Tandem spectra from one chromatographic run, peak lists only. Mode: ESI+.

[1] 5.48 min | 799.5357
799.532,100 781.561,11 740.490,4 740.458,4 650.417,3 616.501,5
599.499,5 444.219,3 185.077,4 184.073,32

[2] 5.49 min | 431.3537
431.356,100 413.340,5 403.358,4 207.101,6 167.096,5 167.070,25
166.094,12 165.090,14 165.054,4 151.075,7

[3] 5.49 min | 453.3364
453.333,100 435.381,13 421.371,2 420.351,1 417.372,1 407.346,1
187.036,29

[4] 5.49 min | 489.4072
489.402,100 441.449,5 436.425,1 429.371,3 429.084,2 341.019,1
167.069,1 151.073,2 59.074,3 59.062,20

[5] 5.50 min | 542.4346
542.432,100 525.353,26 507.339,61 495.297,24 461.401,12 253.040,12
243.017,7 225.010,14 165.089,9 114.068,42

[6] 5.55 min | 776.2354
776.235,100 741.196,15 503.108,15 445.121,24 429.090,25 371.102,46
355.071,45 341.019,14 281.051,15 184.073,16

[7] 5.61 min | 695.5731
695.569,100 693.334,1 636.495,31 580.539,5 512.502,16 506.494,1
488.485,1 482.490,2

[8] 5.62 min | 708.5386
708.535,100 678.999,8 649.494,15 525.504,8 512.500,4 506.491,11
501.472,4 488.478,9 184.073,5 88.113,13

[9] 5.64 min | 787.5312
787.527,100 769.595,3 728.491,3 668.432,4 638.421,2 444.218,5
220.177,3 219.172,3 185.074,4 184.073,23

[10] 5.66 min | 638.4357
638.433,100 621.310,86 565.252,19 509.185,29 453.122,9 397.060,3
335.175,6 279.115,6 271.204,4 88.112,40

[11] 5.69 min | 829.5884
829.591,100 811.602,50 770.469,1 646.485,1 219.174,2 185.076,2
184.073,13

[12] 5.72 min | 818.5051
818.511,100 808.505,5 759.438,19 758.565,5 752.517,3 731.543,9
635.439,4 220.179,3 219.173,4 184.073,11

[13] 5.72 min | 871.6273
848.591,39 811.504,19 789.504,97 753.518,17 752.533,13 665.513,100
611.528,26 184.073,43 88.112,26 88.077,32

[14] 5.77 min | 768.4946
768.496,100 766.060,1 750.544,2 709.500,2 709.423,19 627.531,4
585.510,2 585.430,1 184.073,17 162.955,2

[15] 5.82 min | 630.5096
630.513,53 613.541,3 531.408,100 493.495,4 345.209,8 343.312,4
342.310,4 273.188,5 105.000,4 100.113,7

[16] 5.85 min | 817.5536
817.547,100 759.561,5 744.460,8 688.397,5 576.269,4 526.289,5
470.229,6 219.174,30 184.072,11 179.107,4

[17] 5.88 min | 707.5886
707.587,100 703.577,2 264.271,1 188.080,1 187.080,5 186.077,17
185.076,12 184.073,36 124.999,3

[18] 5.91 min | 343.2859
343.287,22 265.272,12 264.269,84 256.263,7 236.239,4 185.073,4
184.073,100 166.063,3 125.000,15 86.096,8

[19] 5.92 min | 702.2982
185.077,4 184.073,100 124.999,2

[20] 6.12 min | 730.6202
728.242,2 712.585,4 185.077,21 184.074,100 125.000,3

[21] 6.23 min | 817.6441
817.642,100 807.574,4 806.569,11 769.476,4 746.569,6 645.486,3
198.089,2 185.076,2 184.073,15 86.098,4

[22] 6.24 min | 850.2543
850.252,100 815.219,20 790.493,8 445.119,21 429.088,15 371.101,30
355.070,40 341.020,9 281.050,8 184.074,24

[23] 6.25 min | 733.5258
731.198,3 185.076,24 184.073,100 125.000,3

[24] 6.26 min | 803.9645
801.952,3 783.574,4 782.567,3 745.479,100 621.486,99 599.504,11
489.236,2 185.075,3 184.073,21 146.982,5

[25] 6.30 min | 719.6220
701.588,3 186.077,13 185.076,32 184.073,100 124.999,2

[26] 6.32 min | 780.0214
778.046,5 760.578,6 759.572,10 758.568,5 721.478,100 597.485,88
575.503,23 184.073,31 146.981,14

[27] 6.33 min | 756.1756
185.074,4 184.072,100

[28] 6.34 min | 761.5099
759.126,4 187.080,5 186.077,37 185.076,48 184.073,100 124.999,3

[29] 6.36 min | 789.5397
789.544,100 782.569,13 661.424,8 599.502,3 575.504,5 526.328,8
502.332,6 478.330,12 184.073,32 124.999,5

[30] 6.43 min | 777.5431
777.544,100 737.444,2 649.925,3 649.426,6 575.504,6 503.333,2
502.330,17 479.332,2 478.331,12 184.074,2

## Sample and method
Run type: pooled QC
Dataset: Metabolomics Workbench ST000686 - GNPS - Lipodomics and Gestational bisphenol A (BPA) exposure
Tags: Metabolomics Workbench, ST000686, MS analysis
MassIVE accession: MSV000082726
